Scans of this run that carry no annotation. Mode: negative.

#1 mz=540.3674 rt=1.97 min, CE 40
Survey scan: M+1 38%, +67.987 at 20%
57.941 : 12, 59.012 : 23, 78.958 : 68,
99.114 : 11, 126.022 : 10, 168.042 : 16,
231.182 : 11, 301.783 : 31, 335.414 : 10,
377.247 : 14, 466.331 : 100

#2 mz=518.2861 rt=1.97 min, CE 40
78.958 : 54, 196.039 : 26, 239.239 : 25,
301.803 : 86, 436.282 : 100

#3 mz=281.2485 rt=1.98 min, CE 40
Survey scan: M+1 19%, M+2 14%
281.249 : 100

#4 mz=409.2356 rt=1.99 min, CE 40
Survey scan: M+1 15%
260.158 : 29, 283.243 : 38, 301.786 : 56,
327.234 : 96, 391.236 : 100

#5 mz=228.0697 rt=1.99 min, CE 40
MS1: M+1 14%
92.049 : 25, 141.000 : 39, 144.944 : 15,
156.012 : 100, 228.070 : 95

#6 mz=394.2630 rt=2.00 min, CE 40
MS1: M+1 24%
61.987 : 100, 97.919 : 22, 133.041 : 19,
136.082 : 21, 177.053 : 24, 182.150 : 22,
203.216 : 23, 301.784 : 42, 350.792 : 20

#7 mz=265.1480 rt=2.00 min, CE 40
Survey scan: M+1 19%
67.638 : 4, 96.959 : 100, 111.761 : 4,
265.148 : 81

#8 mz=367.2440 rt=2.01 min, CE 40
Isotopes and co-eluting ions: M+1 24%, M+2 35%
145.044 : 71, 301.798 : 100, 306.240 : 63

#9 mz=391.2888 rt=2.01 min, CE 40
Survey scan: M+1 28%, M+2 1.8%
59.013 : 100, 301.794 : 4

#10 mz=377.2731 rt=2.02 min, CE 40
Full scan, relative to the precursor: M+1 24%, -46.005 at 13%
60.971 : 54, 154.970 : 56, 192.860 : 57,
277.197 : 62, 301.784 : 100

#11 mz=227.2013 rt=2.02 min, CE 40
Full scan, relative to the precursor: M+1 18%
65.002 : 2, 92.034 : 2, 106.925 : 2,
131.920 : 2, 227.201 : 100

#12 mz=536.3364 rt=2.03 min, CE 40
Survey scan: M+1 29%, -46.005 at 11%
67.023 : 11, 71.049 : 33, 78.958 : 19,
113.972 : 10, 117.055 : 100, 536.335 : 21

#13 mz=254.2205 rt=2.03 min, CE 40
56.092 : 6, 60.755 : 6, 79.927 : 6,
85.219 : 6, 126.621 : 7, 254.221 : 100

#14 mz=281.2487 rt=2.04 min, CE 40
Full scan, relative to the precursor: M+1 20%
70.310 : 1, 281.248 : 100

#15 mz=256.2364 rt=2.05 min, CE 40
72.940 : 5, 186.166 : 6, 193.223 : 5,
256.236 : 100

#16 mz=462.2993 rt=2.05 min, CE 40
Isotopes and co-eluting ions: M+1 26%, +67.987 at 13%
78.958 : 97, 138.884 : 10, 140.011 : 25,
145.907 : 10, 196.037 : 22, 265.256 : 17,
301.797 : 27, 462.298 : 100

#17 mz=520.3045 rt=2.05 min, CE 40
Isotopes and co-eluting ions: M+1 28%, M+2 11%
71.104 : 26, 101.023 : 100, 155.123 : 23,
295.700 : 27, 301.790 : 29, 392.017 : 29,
517.307 : 22

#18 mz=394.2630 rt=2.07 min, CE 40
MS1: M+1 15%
61.987 : 100, 155.985 : 24, 212.807 : 24,
301.785 : 49

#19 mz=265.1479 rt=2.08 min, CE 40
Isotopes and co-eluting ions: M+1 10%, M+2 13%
66.055 : 5, 96.959 : 100, 134.080 : 6,
216.904 : 5, 265.148 : 100

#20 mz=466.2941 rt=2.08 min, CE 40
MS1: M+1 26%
78.958 : 19, 269.248 : 100, 301.782 : 28,
466.297 : 73

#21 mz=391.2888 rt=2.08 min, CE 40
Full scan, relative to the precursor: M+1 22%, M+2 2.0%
59.013 : 100

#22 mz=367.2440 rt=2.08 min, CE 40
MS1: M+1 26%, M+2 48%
62.943 : 63, 301.784 : 100, 310.772 : 61,
333.210 : 60

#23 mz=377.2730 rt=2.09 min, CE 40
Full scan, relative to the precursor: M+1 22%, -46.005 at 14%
55.927 : 43, 88.986 : 52, 150.080 : 53,
301.782 : 100, 306.707 : 51

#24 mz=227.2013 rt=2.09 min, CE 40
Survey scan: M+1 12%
50.033 : 3, 83.927 : 3, 217.031 : 3,
227.201 : 100

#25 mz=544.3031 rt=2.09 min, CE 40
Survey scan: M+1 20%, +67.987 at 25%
55.921 : 17, 78.958 : 71, 196.037 : 22,
301.792 : 21, 401.118 : 21, 462.300 : 100

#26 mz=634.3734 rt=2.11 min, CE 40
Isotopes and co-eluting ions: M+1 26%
105.077 : 46, 114.008 : 46, 146.016 : 54,
219.004 : 48, 307.262 : 100, 560.330 : 52

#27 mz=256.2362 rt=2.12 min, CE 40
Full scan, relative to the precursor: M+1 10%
91.104 : 6, 115.865 : 6, 184.043 : 9,
256.236 : 100

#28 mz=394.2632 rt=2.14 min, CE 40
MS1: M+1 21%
61.987 : 100, 171.178 : 22, 301.796 : 33,
310.794 : 22, 354.761 : 23, 365.009 : 25,
388.088 : 25

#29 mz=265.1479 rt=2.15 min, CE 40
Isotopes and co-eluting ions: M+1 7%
62.895 : 5, 88.071 : 6, 96.959 : 100,
104.139 : 6, 143.173 : 5, 265.148 : 98

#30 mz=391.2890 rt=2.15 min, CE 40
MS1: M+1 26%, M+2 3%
59.013 : 100

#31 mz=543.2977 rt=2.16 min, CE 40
56.540 : 19, 59.013 : 100, 67.779 : 18,
68.751 : 21, 106.829 : 20, 216.590 : 20,
252.405 : 18, 301.778 : 38, 301.812 : 25,
403.499 : 19

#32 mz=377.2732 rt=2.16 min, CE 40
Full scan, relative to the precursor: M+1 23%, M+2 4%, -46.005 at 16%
107.512 : 74, 232.177 : 73, 301.787 : 100

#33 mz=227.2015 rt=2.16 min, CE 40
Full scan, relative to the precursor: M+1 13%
57.034 : 3, 139.043 : 3, 227.201 : 100

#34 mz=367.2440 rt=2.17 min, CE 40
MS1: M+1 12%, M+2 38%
54.046 : 46, 59.012 : 50, 105.040 : 43,
110.093 : 44, 133.936 : 42, 202.989 : 69,
301.794 : 100, 348.938 : 46

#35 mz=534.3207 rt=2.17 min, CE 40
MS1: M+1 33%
59.013 : 34, 78.958 : 18, 115.039 : 100,
301.794 : 24

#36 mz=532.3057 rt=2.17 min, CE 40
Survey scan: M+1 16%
134.866 : 24, 163.108 : 26, 170.216 : 25,
187.785 : 25, 301.783 : 32, 307.264 : 100,
413.196 : 31, 528.306 : 27

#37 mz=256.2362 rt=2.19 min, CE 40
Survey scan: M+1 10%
50.617 : 5, 55.921 : 4, 59.267 : 5,
61.331 : 5, 88.352 : 5, 107.458 : 5,
117.262 : 5, 122.754 : 5, 129.302 : 5,
182.406 : 5, 256.236 : 100

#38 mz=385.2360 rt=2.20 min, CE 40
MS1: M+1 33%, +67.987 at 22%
59.013 : 34, 83.098 : 20, 111.900 : 17,
268.273 : 24, 272.097 : 18, 301.789 : 28,
303.233 : 100, 385.236 : 33

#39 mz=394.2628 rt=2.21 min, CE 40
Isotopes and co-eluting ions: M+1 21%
61.987 : 100, 67.063 : 25, 79.891 : 31,
91.098 : 29, 150.825 : 29, 177.854 : 28,
301.771 : 29, 301.806 : 50

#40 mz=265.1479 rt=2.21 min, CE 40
58.763 : 6, 70.366 : 6, 82.465 : 5,
92.787 : 6, 96.959 : 92, 107.224 : 6,
185.254 : 6, 265.148 : 100

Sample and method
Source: Homo sapiens
Acquired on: Thermo Q Exactive HF hybrid Orbitrap
Study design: Human A549 lung cells were infected with the obligate intracellular bacterium Rickettsia parkeri or mock-infected, and analysed by metabolomics and lipidomics after 4 days. The aim was to find host metabolic pathways depleted in infected cells that match pathways predicted to be lost in Rickettsiaceae.
Strain: A549
Time: 4 days
Material: A549 cells
Treatment: mock infection (DMEM only)
Study: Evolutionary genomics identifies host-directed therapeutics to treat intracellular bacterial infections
